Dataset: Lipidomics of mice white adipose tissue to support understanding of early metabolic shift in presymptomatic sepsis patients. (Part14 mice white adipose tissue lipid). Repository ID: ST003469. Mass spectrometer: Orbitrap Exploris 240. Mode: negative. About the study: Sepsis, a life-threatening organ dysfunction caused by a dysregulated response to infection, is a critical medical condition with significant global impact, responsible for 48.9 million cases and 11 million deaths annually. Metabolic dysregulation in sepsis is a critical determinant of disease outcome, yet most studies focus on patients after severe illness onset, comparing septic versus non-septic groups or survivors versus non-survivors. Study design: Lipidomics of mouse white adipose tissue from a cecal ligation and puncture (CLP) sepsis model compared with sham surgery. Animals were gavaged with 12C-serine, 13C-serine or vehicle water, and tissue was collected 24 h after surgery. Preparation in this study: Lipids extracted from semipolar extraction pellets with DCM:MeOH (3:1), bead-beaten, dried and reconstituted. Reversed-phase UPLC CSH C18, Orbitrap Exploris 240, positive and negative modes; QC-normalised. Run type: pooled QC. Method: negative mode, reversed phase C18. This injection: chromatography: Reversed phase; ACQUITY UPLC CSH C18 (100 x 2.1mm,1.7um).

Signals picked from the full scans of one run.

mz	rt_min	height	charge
256.955	10.07	5.0e5	-
299.002	10.07	2.9e5	-
1074.092	10.08	1.8e6	1
1073.094	10.08	1.5e6	-
1103.085	10.08	1.0e6	-
818.158	10.08	8.3e5	-
1006.120	10.08	5.1e5	-
908.208	10.08	3.8e5	-
1090.059	10.08	3.5e5	-
821.566	10.08	3.2e5	-
897.153	10.09	3.0e6	-
595.101	10.09	2.8e6	1
819.157	10.09	7.8e5	1
961.553	10.10	6.0e5	1
1029.188	10.10	5.6e5	-
966.565	10.10	4.8e5	1
1128.169	10.10	4.4e5	-
1127.168	10.10	3.7e5	-
881.137	10.10	3.4e5	-
1090.508	10.10	3.0e5	-
729.108	10.10	2.9e5	1
1072.094	10.11	1.4e6	-
1100.088	10.11	1.1e6	-
1011.206	10.11	1.0e6	-
1111.122	10.11	5.6e5	1
1136.064	10.11	4.0e5	1
724.529	10.11	3.9e5	-
1077.090	10.11	3.9e5	1
898.578	10.12	2.0e6	1
898.152	10.12	1.4e6	1
1104.084	10.12	6.6e5	1
727.108	10.12	5.5e5	-
1092.058	10.12	5.1e5	1
1091.061	10.12	3.9e5	-
882.553	10.12	3.7e5	1
1007.167	10.13	1.8e6	1
1012.204	10.13	1.1e6	1
960.549	10.13	9.6e5	-
1002.173	10.13	8.3e5	-
1138.063	10.13	5.9e5	1
1028.536	10.13	5.3e5	1
1036.117	10.14	1.7e6	1
1102.087	10.14	1.3e6	-
1101.089	10.14	1.1e6	-
1079.188	10.14	1.1e6	1
1003.170	10.14	1.0e6	1
820.562	10.14	6.7e5	-
1030.186	10.14	6.7e5	1
1110.122	10.14	5.4e5	-
1129.169	10.14	4.4e5	-
822.562	10.14	3.0e5	1
686.513	10.15	4.2e5	-
921.150	10.17	6.8e5	1
801.126	10.17	2.9e5	-
1001.172	10.18	1.0e6	-
856.606	10.18	6.0e5	-
784.511	10.18	4.5e5	1
751.458	10.23	4.2e5	1
857.610	10.24	3.5e5	1
953.122	10.25	2.6e6	1
1063.137	10.25	6.9e5	1
760.354	10.25	5.9e5	1
750.325	10.26	1.3e6	1
935.111	10.26	1.0e6	-
1139.153	10.26	9.8e5	1
1088.158	10.26	7.1e5	1
679.496	10.26	6.5e5	1
1061.139	10.26	5.8e5	1
1206.061	10.26	4.3e5	1
754.320	10.26	4.2e5	1
1208.059	10.28	5.3e5	1
1187.134	10.28	3.1e5	1
1198.029	10.29	5.0e5	1
1196.031	10.29	3.3e5	1
936.111	10.31	1.5e6	1
917.185	10.32	9.3e5	1
926.081	10.32	7.8e5	1
736.528	10.32	3.6e5	-
1006.122	10.33	8.5e5	1
977.168	10.33	3.6e5	1
922.079	10.33	3.4e5	1
988.044	10.33	3.2e5	1
1023.201	10.34	7.9e5	-
996.084	10.34	7.5e5	1
943.184	10.34	4.3e5	1
924.078	10.34	3.8e5	1
903.152	10.34	3.6e5	1
932.108	10.34	3.3e5	1
1118.137	10.35	2.9e6	-
1120.135	10.35	8.0e5	-
971.202	10.35	3.8e5	1
1124.170	10.36	2.9e6	1
1088.126	10.36	2.5e6	-
1090.125	10.36	7.6e5	1
1129.173	10.36	4.5e5	-
995.078	10.37	5.1e5	-
823.154	10.37	2.9e5	-
762.565	10.38	2.9e5	-
1089.124	10.39	1.4e6	-
463.113	10.39	5.5e5	-
